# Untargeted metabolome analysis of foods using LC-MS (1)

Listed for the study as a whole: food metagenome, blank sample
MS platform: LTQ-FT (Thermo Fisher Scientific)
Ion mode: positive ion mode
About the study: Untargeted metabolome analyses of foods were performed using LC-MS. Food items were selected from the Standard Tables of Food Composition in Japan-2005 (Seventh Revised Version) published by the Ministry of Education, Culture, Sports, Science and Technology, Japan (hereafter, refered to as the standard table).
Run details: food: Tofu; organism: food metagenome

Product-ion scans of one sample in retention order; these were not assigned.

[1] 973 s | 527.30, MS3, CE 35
Peak m/z,relative abundance (%)
347.109,7.4
365.291,99.7
407.297,10.0
419.599,4.7
437.264,40.3
467.267,100.0
509.220,19.7

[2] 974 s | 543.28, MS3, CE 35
Peak m/z,relative abundance (%)
254.373,57.6
381.197,100.0
484.302,92.8

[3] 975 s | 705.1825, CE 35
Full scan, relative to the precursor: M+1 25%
Peak m/z,relative abundance (%)
543.220,100.0
544.280,34.3

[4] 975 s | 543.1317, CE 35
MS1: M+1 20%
Peak m/z,relative abundance (%)
209.268,5.4
381.183,100.0

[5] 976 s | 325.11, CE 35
Peak m/z,relative abundance (%)
224.154,4.4
268.291,93.7
269.149,100.0
289.129,6.9
307.151,5.2

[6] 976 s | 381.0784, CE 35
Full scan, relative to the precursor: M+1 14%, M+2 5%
Peak m/z,relative abundance (%)
139.868,48.2
219.185,8.5
220.105,28.2
253.173,26.5
259.866,6.0
277.192,10.2
323.013,9.3
335.162,21.1
336.312,27.7
338.074,76.7
346.383,25.2
363.832,100.0
364.861,13.9
372.696,42.4

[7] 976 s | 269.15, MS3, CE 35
Peak m/z,relative abundance (%)
212.039,18.9
213.074,100.0
253.141,6.1

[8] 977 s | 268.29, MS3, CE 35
Peak m/z,relative abundance (%)
212.095,100.0
213.069,45.3
252.165,12.8
253.042,6.3

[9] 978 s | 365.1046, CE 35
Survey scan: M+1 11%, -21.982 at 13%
Peak m/z,relative abundance (%)
184.983,61.2
203.078,100.0
347.048,5.0

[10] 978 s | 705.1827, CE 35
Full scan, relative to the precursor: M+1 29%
Peak m/z,relative abundance (%)
543.220,100.0
544.284,31.6

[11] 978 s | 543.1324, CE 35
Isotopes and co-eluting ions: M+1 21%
Peak m/z,relative abundance (%)
381.090,100.0
461.831,6.1
497.841,4.3
507.253,5.4

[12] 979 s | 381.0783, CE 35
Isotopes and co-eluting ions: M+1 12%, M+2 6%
Peak m/z,relative abundance (%)
124.941,31.3
201.887,70.3
219.952,100.0
253.298,19.1
320.222,37.9
322.913,11.0
336.164,10.0
338.054,24.9
340.893,14.9
346.091,38.1
358.410,40.8

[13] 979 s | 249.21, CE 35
Peak m/z,relative abundance (%)
116.867,10.7
172.960,100.0
193.054,7.0
203.107,6.0
231.124,25.5

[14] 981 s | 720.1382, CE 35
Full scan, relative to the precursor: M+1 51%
Peak m/z,relative abundance (%)
320.135,26.5
377.090,19.9
407.045,53.0
408.092,17.0
468.110,66.5
556.609,100.0
557.221,60.9
558.143,13.9
616.533,42.0
630.160,42.7
659.929,9.7
661.114,28.4
674.050,31.9
701.946,50.8

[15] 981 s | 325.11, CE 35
Peak m/z,relative abundance (%)
212.195,4.9
268.176,100.0
269.250,61.9

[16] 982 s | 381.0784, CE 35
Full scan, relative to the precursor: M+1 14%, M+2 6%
Peak m/z,relative abundance (%)
200.956,20.6
202.023,30.4
220.127,100.0
253.258,14.1
277.050,45.5
305.016,11.1
336.080,18.9
338.086,25.1
340.922,26.6
347.018,24.9
363.318,11.8
364.089,35.8
365.362,20.9
369.369,30.4

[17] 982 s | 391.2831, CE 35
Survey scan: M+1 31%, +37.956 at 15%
Peak m/z,relative abundance (%)
149.081,100.0
149.860,77.9
240.978,11.2
280.164,12.2
316.728,19.9
355.805,54.2

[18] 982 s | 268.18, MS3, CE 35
Peak m/z,relative abundance (%)
212.097,100.0

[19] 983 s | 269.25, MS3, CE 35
Peak m/z,relative abundance (%)
212.132,27.0
213.149,100.0
253.108,7.5

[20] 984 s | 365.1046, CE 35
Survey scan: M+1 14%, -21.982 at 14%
Peak m/z,relative abundance (%)
184.998,76.1
203.071,100.0
302.286,6.2
324.000,5.3

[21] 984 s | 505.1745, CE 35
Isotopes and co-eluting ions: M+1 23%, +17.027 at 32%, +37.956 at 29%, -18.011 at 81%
Peak m/z,relative abundance (%)
325.691,28.1
344.157,100.0

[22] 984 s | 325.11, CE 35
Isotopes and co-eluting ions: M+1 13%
Peak m/z,relative abundance (%)
268.249,65.5
269.244,100.0
288.802,4.2

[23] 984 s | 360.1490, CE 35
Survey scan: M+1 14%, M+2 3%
Peak m/z,relative abundance (%)
144.861,7.8
271.103,6.9
280.067,100.0
307.360,4.3
326.077,20.7
343.771,21.8

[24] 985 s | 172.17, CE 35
Peak m/z,relative abundance (%)
112.879,13.1
116.007,5.5
130.883,100.0
144.100,30.7
150.924,16.6
154.001,11.9

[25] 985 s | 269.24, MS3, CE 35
Peak m/z,relative abundance (%)
212.016,33.3
213.096,100.0
253.127,8.3

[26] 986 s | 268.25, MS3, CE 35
Peak m/z,relative abundance (%)
212.066,100.0
213.169,12.2
252.047,7.7

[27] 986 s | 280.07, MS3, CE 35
Peak m/z,relative abundance (%)
126.834,9.4
163.088,10.8
189.995,9.4
198.962,43.1
219.975,34.8
250.128,32.0
253.052,26.7
262.199,20.7
271.072,100.0
271.762,5.4

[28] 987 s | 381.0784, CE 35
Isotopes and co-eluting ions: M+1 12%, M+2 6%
Peak m/z,relative abundance (%)
201.053,22.0
219.029,100.0
339.799,15.9
363.615,7.0

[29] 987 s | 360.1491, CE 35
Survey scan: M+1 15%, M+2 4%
Peak m/z,relative abundance (%)
288.876,14.9
306.806,10.1
324.179,8.0
324.915,100.0
341.870,10.2
342.935,87.6

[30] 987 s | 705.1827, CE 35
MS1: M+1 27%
Peak m/z,relative abundance (%)
543.176,100.0

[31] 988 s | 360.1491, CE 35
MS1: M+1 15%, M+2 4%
Peak m/z,relative abundance (%)
144.822,7.2
162.850,9.1
220.156,7.6
262.005,5.3
263.985,4.4
271.199,10.6
280.073,100.0
280.775,5.4
307.845,4.7
325.717,28.8
343.210,8.2
343.895,22.0

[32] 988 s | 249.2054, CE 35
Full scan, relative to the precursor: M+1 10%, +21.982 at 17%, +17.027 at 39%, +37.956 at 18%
Peak m/z,relative abundance (%)
114.847,29.3
117.118,4.9
173.000,100.0
177.178,5.4
203.063,5.4
231.081,35.6
232.076,8.6

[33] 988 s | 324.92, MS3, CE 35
Peak m/z,relative abundance (%)
151.145,100.0

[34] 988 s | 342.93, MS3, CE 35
Peak m/z,relative abundance (%)
253.691,100.0
339.849,46.6

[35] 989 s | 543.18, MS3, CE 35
Peak m/z,relative abundance (%)
138.566,100.0

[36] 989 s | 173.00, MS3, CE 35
Peak m/z,relative abundance (%)
115.068,100.0
117.135,57.9

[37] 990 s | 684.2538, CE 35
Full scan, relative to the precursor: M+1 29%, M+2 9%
Peak m/z,relative abundance (%)
324.942,24.0
373.270,8.8
429.234,7.0
486.573,35.0
487.283,19.3
503.792,29.1
505.067,100.0
517.226,36.8
647.876,38.6

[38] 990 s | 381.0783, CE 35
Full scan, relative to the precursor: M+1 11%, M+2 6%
Peak m/z,relative abundance (%)
200.932,99.4
219.123,100.0
246.981,5.4
249.177,5.8
314.247,5.5
321.127,13.8
324.378,11.3
333.053,12.6
335.157,4.3
339.654,6.6
362.318,14.2
363.153,9.4

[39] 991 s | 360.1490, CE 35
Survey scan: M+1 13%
Peak m/z,relative abundance (%)
288.730,13.2
324.092,11.4
324.869,100.0
342.847,95.3

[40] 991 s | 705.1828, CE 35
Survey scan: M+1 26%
Peak m/z,relative abundance (%)
543.170,100.0

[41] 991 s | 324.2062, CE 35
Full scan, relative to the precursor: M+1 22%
Peak m/z,relative abundance (%)
268.123,100.0

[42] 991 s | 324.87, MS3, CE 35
Peak m/z,relative abundance (%)
117.071,47.7
163.023,100.0

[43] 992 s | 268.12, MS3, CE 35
Peak m/z,relative abundance (%)
212.158,100.0
252.075,7.8

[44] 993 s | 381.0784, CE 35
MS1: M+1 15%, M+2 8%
Peak m/z,relative abundance (%)
201.078,100.0
218.189,17.6
219.026,64.1
250.168,5.8
276.941,4.0
277.838,7.3
292.996,14.1
303.146,5.8
335.246,46.2
337.253,4.4
357.804,54.2
363.240,19.9

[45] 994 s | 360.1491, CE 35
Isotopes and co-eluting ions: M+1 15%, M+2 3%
Peak m/z,relative abundance (%)
162.842,4.8
198.086,4.5
288.978,17.3
306.921,6.6
324.369,18.8
324.998,100.0
342.250,20.8
342.988,84.7

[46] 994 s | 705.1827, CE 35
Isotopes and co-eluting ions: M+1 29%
Peak m/z,relative abundance (%)
543.182,100.0

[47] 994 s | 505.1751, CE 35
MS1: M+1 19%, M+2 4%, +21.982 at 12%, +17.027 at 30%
Peak m/z,relative abundance (%)
167.890,13.9
445.873,24.2
467.263,39.3
486.987,100.0

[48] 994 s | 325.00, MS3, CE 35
Peak m/z,relative abundance (%)
144.715,27.4
163.064,19.7
258.339,19.8
270.902,28.8
289.212,100.0

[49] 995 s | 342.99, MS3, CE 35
Peak m/z,relative abundance (%)
103.072,50.1
161.617,100.0

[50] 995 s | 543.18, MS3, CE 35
Peak m/z,relative abundance (%)
410.063,100.0

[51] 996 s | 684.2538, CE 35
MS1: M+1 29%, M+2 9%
Peak m/z,relative abundance (%)
178.007,9.1
325.149,18.4
341.964,28.3
343.015,19.9
430.126,5.9
487.014,100.0
504.454,54.5
505.081,35.6
520.283,4.2
521.410,10.8
528.185,9.3
576.182,36.8
647.951,9.8

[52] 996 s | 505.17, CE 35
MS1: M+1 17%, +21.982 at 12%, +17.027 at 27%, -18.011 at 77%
Peak m/z,relative abundance (%)
324.853,72.6
342.798,45.7
372.322,9.6
376.457,17.4
431.331,44.6
467.078,14.1
469.350,27.6
484.988,53.4
486.938,100.0

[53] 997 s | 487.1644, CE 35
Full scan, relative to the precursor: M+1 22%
Peak m/z,relative abundance (%)
145.075,43.5
277.917,24.8
288.806,37.9
304.915,13.3
306.837,52.1
325.130,100.0
391.019,10.4
426.311,54.1
469.107,34.3

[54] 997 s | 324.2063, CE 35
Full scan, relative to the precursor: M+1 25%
Peak m/z,relative abundance (%)
268.268,100.0

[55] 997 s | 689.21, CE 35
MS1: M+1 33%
Peak m/z,relative abundance (%)
527.246,100.0

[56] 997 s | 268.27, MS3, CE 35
Peak m/z,relative abundance (%)
212.095,100.0
252.210,7.9

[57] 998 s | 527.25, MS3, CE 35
Peak m/z,relative abundance (%)
305.163,7.1
347.072,11.8
365.151,100.0
407.249,5.6
437.175,20.0
467.261,93.2
509.328,15.6

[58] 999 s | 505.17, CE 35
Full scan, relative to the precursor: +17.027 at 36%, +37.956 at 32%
Peak m/z,relative abundance (%)
288.899,34.4
302.376,35.4
324.046,17.3
325.091,56.0
341.424,40.8
342.929,12.4
366.820,17.9
385.130,16.5
400.814,44.2
415.250,17.9
446.126,30.4
455.319,46.5
466.868,8.9
469.169,36.8
485.966,46.9
487.058,100.0

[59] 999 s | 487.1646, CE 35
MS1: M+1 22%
Peak m/z,relative abundance (%)
162.964,23.0
217.273,9.2
288.875,6.0
307.197,4.9
324.010,12.8
325.012,100.0
365.201,7.4
389.306,4.2
394.924,6.7
399.178,4.8
405.817,4.5
413.300,4.5
465.849,5.2

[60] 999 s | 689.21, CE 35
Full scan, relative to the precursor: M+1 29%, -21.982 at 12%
Peak m/z,relative abundance (%)
527.239,100.0
